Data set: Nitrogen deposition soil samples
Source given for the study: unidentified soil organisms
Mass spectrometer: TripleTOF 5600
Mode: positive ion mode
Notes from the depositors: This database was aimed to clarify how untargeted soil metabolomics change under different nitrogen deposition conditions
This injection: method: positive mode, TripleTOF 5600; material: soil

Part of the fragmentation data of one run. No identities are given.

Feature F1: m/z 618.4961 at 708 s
Large, >33%: m/z 334.244,587.534,600.471,618.495
Medium, 8-33%: m/z 111.046,124.003,201.117,352.254,401.210,601.319

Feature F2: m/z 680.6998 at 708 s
Large, >33%: m/z 386.355,621.621,645.624
Medium, 8-33%: m/z 100.113,355.367,358.309,381.385,383.401,551.325,663.637

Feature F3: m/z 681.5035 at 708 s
Large, >33%: m/z 381.384,645.627
Medium, 8-33%: m/z 663.640
Small, <8%: m/z 100.112,364.358,627.618

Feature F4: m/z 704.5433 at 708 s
Large, >33%: m/z 381.380,387.348,645.633,668.605,669.622
Medium, 8-33%: m/z 164.093,385.325,386.335,403.361,687.617

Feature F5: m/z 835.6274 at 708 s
Large, >33%: m/z 195.039,723.590
Medium, 8-33%: m/z 116.968,685.620
Small, <8%: m/z 152.988

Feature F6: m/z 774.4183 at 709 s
Large, >33%: m/z 384.329,665.591,683.611,701.615,729.642
Medium, 8-33%: m/z 74.097,401.355,683.575,693.627,774.419

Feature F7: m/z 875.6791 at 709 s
Large, >33%: m/z 645.628,681.652
Medium, 8-33%: m/z 195.037,663.611,663.637,875.673
Small, <8%: m/z 116.968,381.380,601.492,681.584

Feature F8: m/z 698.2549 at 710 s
Large, >33%: m/z 221.085,281.048,369.118,509.490,618.523,618.551,619.507
Medium, 8-33%: m/z 295.099,680.621,681.240

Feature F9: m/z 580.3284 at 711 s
Large, >33%: m/z 562.557
Medium, 8-33%: m/z 256.266,284.298,324.326
Small, <8%: m/z 95.084,242.244,266.287,302.307,562.602,580.330

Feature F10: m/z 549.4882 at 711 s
Large, >33%: m/z 549.486
Medium, 8-33%: m/z 174.126
Small, <8%: m/z 107.048

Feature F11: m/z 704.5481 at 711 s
Large, >33%: m/z 704.547
Medium, 8-33%: m/z 164.094,669.615
Small, <8%: m/z 385.331,386.334,387.345,402.358,668.600,668.631,687.630

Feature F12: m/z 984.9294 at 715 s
Large, >33%: m/z 665.596,666.599
Medium, 8-33%: m/z 384.327,385.329,401.355,402.357,667.614,948.849,966.859,967.867

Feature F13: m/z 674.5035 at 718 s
Large, >33%: m/z 358.310,639.579
Medium, 8-33%: m/z 375.335,384.323,401.356,657.587,674.510
Small, <8%: m/z 105.070,288.226,657.489

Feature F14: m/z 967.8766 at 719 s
Large, >33%: m/z 384.330,401.357,665.596,667.618,967.879
Medium, 8-33%: m/z 665.556,668.610,949.884
Small, <8%: m/z 949.824

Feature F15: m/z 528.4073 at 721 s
Large, >33%: m/z 89.061,107.050,133.086,163.076,181.089,511.356,511.377
Medium, 8-33%: m/z 193.083,221.151,343.142

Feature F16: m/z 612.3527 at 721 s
Large, >33%: m/z 133.066,163.073,221.083,269.001,313.275,339.283,357.075,577.501,577.528,612.344

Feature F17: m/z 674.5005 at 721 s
Large, >33%: m/z 358.310,639.576
Medium, 8-33%: m/z 375.336,384.325,401.356,657.595,674.500
Small, <8%: m/z 639.638,657.462,657.568

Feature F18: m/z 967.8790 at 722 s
Large, >33%: m/z 667.608,967.873
Medium, 8-33%: m/z 384.330,386.332,401.355,403.372,665.594,667.639,668.613,949.844

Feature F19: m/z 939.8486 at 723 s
Large, >33%: m/z 639.582,939.840
Medium, 8-33%: m/z 358.309,375.336,384.323,401.352,921.840
Small, <8%: m/z 665.597

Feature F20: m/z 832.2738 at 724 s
Large, >33%: m/z 281.052,355.071
Medium, 8-33%: m/z 221.086,341.023,415.034,429.091
Small, <8%: m/z 147.065,207.032,295.100,503.118

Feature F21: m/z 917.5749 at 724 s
Large, >33%: m/z 917.575
Medium, 8-33%: m/z 266.998,281.051,607.264,885.522,885.580
Small, <8%: m/z 341.018,355.074,639.301,723.587

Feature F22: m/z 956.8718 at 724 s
Large, >33%: m/z 639.579,939.820,939.858
Medium, 8-33%: m/z 358.314,375.333,384.333,401.349
Small, <8%: m/z 401.365,921.811,939.895

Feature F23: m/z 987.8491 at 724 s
Large, >33%: m/z 641.601,942.873,970.889
Medium, 8-33%: m/z 385.336,401.351,951.914,970.841
Small, <8%: m/z 384.344

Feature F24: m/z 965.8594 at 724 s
Large, >33%: m/z 665.601
Medium, 8-33%: m/z 384.322,401.350,646.630,647.641,920.902,947.835,947.894
Small, <8%: m/z 620.623,665.641

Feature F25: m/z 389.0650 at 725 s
Large, >33%: m/z 116.969,195.036
Medium, 8-33%: m/z 134.981,267.992,356.062,371.063
Small, <8%: m/z 73.051

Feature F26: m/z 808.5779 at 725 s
Large, >33%: m/z 723.607
Medium, 8-33%: m/z 723.574,791.521,808.570
Small, <8%: m/z 619.516,724.618

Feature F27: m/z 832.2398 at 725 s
Large, >33%: m/z 355.071,832.241
Medium, 8-33%: m/z 221.085,281.052,341.020,503.108
Small, <8%: m/z 207.036,267.001,415.037,429.087

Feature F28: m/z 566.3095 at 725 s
Large, >33%: m/z 282.276,283.281,310.305,310.324,311.309,395.176
Medium, 8-33%: m/z 177.090,300.298,309.329,327.333

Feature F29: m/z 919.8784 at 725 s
Large, >33%: m/z 619.612,919.872
Medium, 8-33%: m/z 901.869
Small, <8%: m/z 355.368,364.357,381.380

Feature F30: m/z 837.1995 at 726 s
Large, >33%: m/z 837.209
Medium, 8-33%: m/z 222.093,282.049,357.066,358.077,359.063,665.623,666.597,666.621,702.621
